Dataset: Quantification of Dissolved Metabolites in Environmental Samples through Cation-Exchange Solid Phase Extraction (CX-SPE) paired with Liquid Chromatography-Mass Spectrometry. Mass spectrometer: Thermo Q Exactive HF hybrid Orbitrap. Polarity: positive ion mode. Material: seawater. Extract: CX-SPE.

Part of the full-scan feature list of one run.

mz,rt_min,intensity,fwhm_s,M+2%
137.071,0.25,2.8e4,60,-
220.133,0.25,2.7e4,76,-
136.112,0.25,2.4e4,28,-
371.229,0.25,2.0e4,29,-
91.051,0.27,7.1e4,41,-
246.134,0.27,2.2e4,13,-
149.117,0.29,3.7e4,37,-
90.011,0.29,3.3e4,28,-
181.109,0.29,2.0e4,8,-
108.081,0.30,6.2e4,41,-
445.384,0.30,4.5e4,87,-
88.051,0.30,4.2e4,49,-
198.149,0.30,2.5e4,8,-
227.411,0.30,2.4e4,9,-
406.057,0.30,2.2e4,13,-
233.112,0.30,1.9e4,9,-
166.098,0.32,8.3e4,126,-
140.986,0.32,4.3e4,93,-
229.118,0.32,3.8e4,84,-
298.176,0.32,3.2e4,80,-
120.056,0.32,2.5e4,19,-
150.128,0.32,2.5e4,44,-
281.150,0.32,1.9e4,17,-
138.969,0.33,6.9e4,24,-
136.971,0.33,6.7e4,27,-
162.103,0.33,3.3e4,75,-
106.066,0.33,2.9e4,26,-
315.218,0.33,2.0e4,64,-
244.118,0.33,1.9e4,11,-
88.022,0.33,1.9e4,14,-
147.102,0.33,1.9e4,13,-
277.199,0.35,4.3e4,125,-
179.064,0.35,4.2e4,27,-
120.081,0.35,3.1e4,60,-
217.107,0.35,2.5e4,17,-
141.091,0.35,2.2e4,11,-
121.076,0.35,2.1e4,27,-
180.109,0.35,1.8e4,10,-
144.928,0.37,3.6e4,78,-
506.206,0.37,2.9e4,80,-
213.160,0.37,2.8e4,80,-
137.082,0.37,2.3e4,7,-
314.180,0.37,2.1e4,32,-
403.234,0.37,2.0e4,20,-
179.036,0.37,1.9e4,8,-
108.056,0.37,1.7e4,9,-
152.107,0.37,1.6e4,9,-
115.076,0.38,2.3e4,25,-
166.086,0.38,2.3e4,29,-
308.197,0.38,2.1e4,61,-
410.184,0.40,2.1e4,25,-
163.123,0.40,1.9e4,8,-
158.097,0.41,4.3e4,41,-
133.064,0.41,4.1e4,95,-
247.166,0.41,2.6e4,31,-
227.212,0.43,9.1e4,134,-
420.121,0.43,8.6e4,79,-
246.243,0.43,4.3e4,86,-
438.180,0.43,3.0e4,33,-
140.107,0.43,2.4e4,44,-
227.402,0.43,2.0e4,4,-
140.144,0.43,1.9e4,11,-
111.067,0.45,8.8e4,114,-
416.021,0.45,2.0e4,9,-
313.143,0.45,1.8e4,14,-
294.952,0.46,4.4e4,77,-
371.327,0.46,2.1e4,13,-
240.233,0.46,1.8e4,7,-
65.027,0.48,5.5e4,125,-
130.065,0.48,3.7e4,39,-
191.129,0.48,2.5e4,42,-
244.264,0.48,2.1e4,8,-
416.215,0.48,1.8e4,32,-
578.275,0.49,3.8e4,96,-
149.060,0.49,2.0e4,16,-
318.301,0.49,2.0e4,19,-
145.134,0.49,1.9e4,13,-
182.191,0.49,1.9e4,24,-
397.974,0.51,5.4e4,83,-
148.112,0.51,3.2e4,55,-
239.149,0.51,2.6e4,77,-
88.022,0.51,2.5e4,18,-
215.103,0.51,2.4e4,72,-
252.025,0.51,1.9e4,17,-
132.056,0.51,1.9e4,34,-
452.322,0.53,2.3e4,29,-
208.170,0.54,2.5e4,43,-
218.211,0.54,2.0e4,21,-
198.149,0.54,1.9e4,9,-
177.114,0.54,1.7e4,8,-
136.994,0.54,1.7e4,6,-
61.062,0.56,2.1e4,20,-
167.118,0.56,2.0e4,43,-
166.975,0.57,7.4e4,80,-
227.391,0.59,2.3e4,8,-
108.056,0.59,1.8e4,11,-
382.201,0.59,1.7e4,8,-
164.118,0.60,1.9e4,12,-
124.112,0.60,1.9e4,10,-
277.155,0.62,1.9e4,7,-
67.030,0.62,1.9e4,20,-
210.185,0.62,1.8e4,12,-
105.034,0.62,1.8e4,11,-
352.321,0.62,1.5e4,10,-
105.045,0.64,1.1e5,4,-
258.243,0.64,2.3e4,15,-
297.192,0.64,2.2e4,27,-
225.123,0.64,2.1e4,13,-
100.040,0.64,1.8e4,12,-
88.113,0.65,1.2e5,115,-
246.134,0.65,1.8e4,15,-
156.102,0.68,2.3e4,69,-
163.123,0.68,1.9e4,33,-
94.053,0.68,1.6e4,6,-
105.045,0.70,1.2e5,15,-
288.207,0.70,2.1e4,11,-
198.149,0.70,2.0e4,48,-
217.107,0.70,2.0e4,13,-
61.068,0.70,1.6e4,5,-
416.373,0.70,1.6e4,16,-
292.015,0.71,5.2e4,83,-
447.160,0.71,4.1e4,73,-
126.086,0.71,3.7e4,55,-
540.535,0.71,2.6e4,47,-
371.327,0.71,2.2e4,13,-
261.160,0.71,1.9e4,52,-
152.071,0.71,1.8e4,10,-
410.375,0.71,1.7e4,7,-
78.956,0.73,2.5e4,75,-
179.118,0.73,2.3e4,32,-
82.053,0.73,2.0e4,18,-
75.094,0.73,2.0e4,8,-
493.327,0.73,1.9e4,6,-
281.150,0.75,1.9e4,29,-
244.118,0.75,1.6e4,5,-
245.096,0.75,1.6e4,9,-
405.054,0.76,6.7e4,99,47
111.081,0.76,2.9e4,42,-
340.123,0.76,2.8e4,41,-
255.207,0.76,1.6e4,8,-
76.076,0.76,1.6e4,8,-
145.986,0.78,2.3e4,50,-
220.170,0.78,2.1e4,32,-
294.134,0.78,2.1e4,5,-
243.134,0.78,1.8e4,8,-
194.129,0.78,1.8e4,8,-
106.066,0.78,1.7e4,8,-
344.228,0.78,1.5e4,12,-
212.033,0.79,1.2e5,80,-
403.234,0.79,2.2e4,45,-
136.112,0.79,1.9e4,22,-
115.051,0.79,1.8e4,5,-
393.291,0.79,1.7e4,7,-
127.050,0.79,1.6e4,9,-
104.037,0.81,7.4e4,545,-
484.058,0.81,2.9e4,77,-
134.071,0.81,2.3e4,45,-
100.051,0.81,2.2e4,24,-
358.234,0.81,1.9e4,21,-
175.098,0.82,2.4e4,18,-
131.118,0.82,2.0e4,21,-
94.053,0.82,1.8e4,9,-
550.710,0.82,1.8e4,6,-
422.203,0.82,1.8e4,11,-
141.066,0.82,1.7e4,7,-
80.949,0.84,4.4e4,80,-
95.050,0.84,1.9e4,8,-
244.264,0.86,2.3e4,41,-
140.144,0.86,1.8e4,15,-
138.055,0.87,1.7e4,16,-
370.963,0.89,4.9e4,85,-
251.055,0.89,3.0e4,73,-
150.113,0.89,2.2e4,63,-
244.118,0.89,1.6e4,7,-
193.159,0.89,1.6e4,8,-
410.184,0.90,2.5e4,46,-
135.044,0.90,1.9e4,8,-
256.264,0.90,1.7e4,37,-
124.112,0.90,1.7e4,7,-
252.025,0.92,2.3e4,11,-
88.022,0.92,2.2e4,6,-
75.094,0.92,2.1e4,31,-
613.246,0.93,3.3e4,84,-
227.373,0.93,2.0e4,7,-
388.197,0.93,1.9e4,18,-
228.215,0.93,1.9e4,25,-
153.066,0.93,1.9e4,23,-
292.036,0.95,9.0e4,77,-
256.059,0.95,6.5e4,73,-
492.325,0.95,5.8e4,125,-
312.276,0.95,4.5e4,33,-
313.996,0.95,4.0e4,83,-
461.139,0.95,3.4e4,50,-
126.077,0.95,3.1e4,8,-
229.199,0.95,3.1e4,73,-
255.207,0.95,2.1e4,5,-
240.142,0.95,1.8e4,14,-
277.155,0.95,1.8e4,8,-
416.374,0.95,1.7e4,7,-
339.621,0.97,7.5e4,92,-
288.144,0.97,2.4e4,13,-
108.056,0.97,2.1e4,15,-
316.176,0.97,2.1e4,37,-
67.030,0.97,1.8e4,7,-
503.124,0.98,5.7e4,66,-
458.025,0.98,4.4e4,73,-
505.222,0.98,3.8e4,91,-
412.390,0.98,3.6e4,84,-
167.093,0.98,2.8e4,52,-
512.504,0.98,2.6e4,70,-
110.080,0.98,2.4e4,79,-
366.211,0.98,2.4e4,71,-
82.066,0.98,2.4e4,23,-
258.243,0.98,2.1e4,17,-
398.994,0.98,2.1e4,9,-
177.114,0.98,1.9e4,42,-
446.168,1.00,9.1e4,71,-
252.049,1.00,2.7e4,71,-
319.055,1.00,2.3e4,40,-
382.201,1.00,2.2e4,22,-
141.102,1.00,1.8e4,34,-
193.095,1.01,4.2e4,88,-
275.278,1.01,3.6e4,58,-
657.255,1.01,1.8e4,8,-
115.051,1.01,1.7e4,9,-
372.961,1.03,2.4e4,58,-
368.601,1.03,1.7e4,6,-
189.114,1.04,3.6e4,92,-
236.082,1.04,3.4e4,81,-
212.901,1.04,3.2e4,48,-
211.294,1.04,3.2e4,50,-
369.101,1.04,2.2e4,7,-
493.328,1.04,2.1e4,6,-
120.056,1.04,1.8e4,8,-
227.183,1.04,1.8e4,8,-
113.046,1.04,1.7e4,13,-
371.229,1.06,2.5e4,11,-
131.082,1.06,2.0e4,20,-
524.216,1.06,1.7e4,8,-
474.145,1.08,3.5e4,34,-
506.040,1.08,3.0e4,31,-
107.071,1.08,2.9e4,79,-
126.078,1.08,2.8e4,15,-
217.107,1.08,2.5e4,27,-
421.234,1.08,2.5e4,26,-
663.454,1.08,2.1e4,8,-
164.118,1.08,1.9e4,5,-
314.180,1.08,1.9e4,27,-
121.076,1.08,1.9e4,17,-
82.053,1.08,1.9e4,8,-
147.092,1.08,1.6e4,8,-
165.139,1.08,1.6e4,20,-
381.110,1.08,1.5e4,7,-
302.306,1.09,3.8e4,84,-
475.297,1.09,3.1e4,77,-
94.053,1.09,2.1e4,21,-
141.066,1.09,2.0e4,9,-
106.066,1.09,2.0e4,12,-
227.366,1.09,1.9e4,5,-
180.113,1.09,1.8e4,37,-
132.056,1.09,1.8e4,9,-
328.202,1.09,1.7e4,24,-
88.022,1.09,1.6e4,20,-
299.161,1.11,1.9e4,50,-
105.045,1.12,1.0e5,7,-
656.254,1.15,6.5e4,50,-
234.186,1.15,2.1e4,34,-
233.915,1.15,1.9e4,18,-
717.127,1.15,1.8e4,9,-
251.991,1.17,4.7e4,91,-
93.034,1.17,3.0e4,79,-
244.118,1.17,1.8e4,11,-
82.049,1.17,1.7e4,8,-
167.154,1.17,1.7e4,30,-
467.147,1.18,4.1e4,73,-
294.033,1.18,3.7e4,79,-
416.215,1.18,1.9e4,8,-
421.049,1.18,1.8e4,14,-
128.071,1.18,1.8e4,16,-
352.322,1.18,1.5e4,8,-
456.027,1.20,8.9e4,74,-
505.121,1.20,2.6e4,74,-
161.096,1.20,2.1e4,61,-
198.113,1.20,1.9e4,22,-
416.021,1.20,1.6e4,13,-
67.030,1.20,1.6e4,6,-
164.007,1.22,4.5e4,86,-
550.710,1.22,2.9e4,25,-
209.013,1.22,2.1e4,18,-
220.170,1.22,1.7e4,9,-
251.985,1.22,1.6e4,28,-
385.197,1.22,1.5e4,15,-
413.988,1.23,8.7e4,79,-
445.667,1.23,2.7e4,26,-
678.997,1.23,2.5e4,53,-
398.994,1.23,2.0e4,5,-
242.285,1.23,1.9e4,6,-
79.042,1.25,2.9e4,22,-
383.134,1.25,2.3e4,17,-
151.033,1.25,2.2e4,69,-
590.064,1.25,2.0e4,20,-
162.009,1.26,9.6e4,86,-
358.163,1.26,2.2e4,40,-
137.082,1.26,2.1e4,27,-
194.129,1.26,2.1e4,17,-
120.066,1.26,1.9e4,26,-
358.234,1.26,1.7e4,18,-
195.113,1.28,2.6e4,70,-
153.077,1.28,2.4e4,21,-
504.124,1.28,1.8e4,7,-
493.327,1.28,1.6e4,7,-
163.087,1.28,1.6e4,19,-
179.036,1.29,2.3e4,53,-
182.191,1.29,1.8e4,22,-
399.972,1.31,2.4e4,61,-
286.202,1.31,2.2e4,8,-
143.118,1.31,2.1e4,26,-
164.119,1.31,2.1e4,13,-
141.114,1.31,2.1e4,56,-
281.150,1.31,1.8e4,17,-
355.935,1.33,3.8e4,80,-
399.347,1.34,2.6e4,10,-
393.291,1.34,1.8e4,17,-
532.440,1.36,3.7e4,10,-
468.185,1.36,2.9e4,8,-
280.170,1.36,1.9e4,11,-
245.113,1.36,1.9e4,8,-
371.327,1.36,1.8e4,5,-
141.066,1.36,1.8e4,8,-
158.081,1.36,1.8e4,19,-
230.118,1.36,1.6e4,11,-
708.513,1.37,1.2e5,8,-
663.454,1.37,1.1e5,8,-
412.122,1.37,4.1e4,8,-
154.086,1.37,2.4e4,27,-
554.177,1.37,2.1e4,7,-
179.118,1.37,2.1e4,30,-
453.149,1.37,2.0e4,6,-
370.187,1.37,1.9e4,6,-
288.145,1.37,1.8e4,20,-
218.211,1.37,1.7e4,11,-
111.075,1.37,1.7e4,8,-
356.132,1.39,3.4e4,9,-
227.351,1.39,1.9e4,5,-
226.211,1.39,1.8e4,45,-
67.030,1.39,1.8e4,8,-
89.060,1.39,1.6e4,15,-
132.056,1.39,1.6e4,9,-
446.109,1.40,3.6e4,8,-
536.166,1.40,3.5e4,14,-
405.116,1.40,3.3e4,7,-
419.316,1.40,2.2e4,5,-
82.053,1.40,1.9e4,13,-
216.124,1.40,1.6e4,9,-
96.058,1.42,2.2e4,74,-
381.239,1.42,1.7e4,8,-
308.128,1.44,5.2e4,7,-
393.116,1.44,4.5e4,7,-
145.097,1.44,1.7e4,7,-
247.133,1.45,9.8e4,7,-
385.177,1.45,3.3e4,7,-
61.062,1.45,2.3e4,42,-
343.154,1.45,2.2e4,6,-
636.134,1.45,2.0e4,4,-
342.116,1.47,4.0e4,8,-
474.269,1.48,8.8e4,14,-
233.117,1.48,8.0e4,21,-
341.219,1.48,6.2e4,7,-
326.085,1.48,4.8e4,9,-
283.166,1.48,4.4e4,10,-
140.107,1.48,1.8e4,6,-
460.270,1.50,1.2e5,14,-
341.186,1.50,1.1e5,7,-
314.085,1.50,1.0e5,7,-
227.102,1.50,9.6e4,7,-
328.223,1.50,5.5e4,6,-
305.115,1.50,4.6e4,9,-
316.064,1.50,3.7e4,7,-
372.181,1.50,3.5e4,8,-
391.190,1.50,2.6e4,76,-
327.123,1.50,2.4e4,6,-
382.201,1.50,2.3e4,22,-
422.142,1.51,5.5e4,9,-
432.238,1.53,1.2e5,21,-
243.150,1.53,6.5e4,410,-
327.207,1.53,4.7e4,10,-
326.175,1.53,4.3e4,7,-
297.112,1.53,3.9e4,7,-
358.164,1.53,3.8e4,12,-
297.149,1.53,3.1e4,6,-
363.192,1.53,2.4e4,18,-
415.212,1.54,1.2e5,22,-
281.117,1.54,1.1e5,9,-
608.103,1.54,1.1e5,8,-
219.101,1.54,8.6e4,8,-
416.175,1.54,8.3e4,7,-
405.200,1.54,6.9e4,106,-
313.155,1.54,6.5e4,7,-
273.148,1.54,6.3e4,19,-
261.149,1.54,6.3e4,11,-
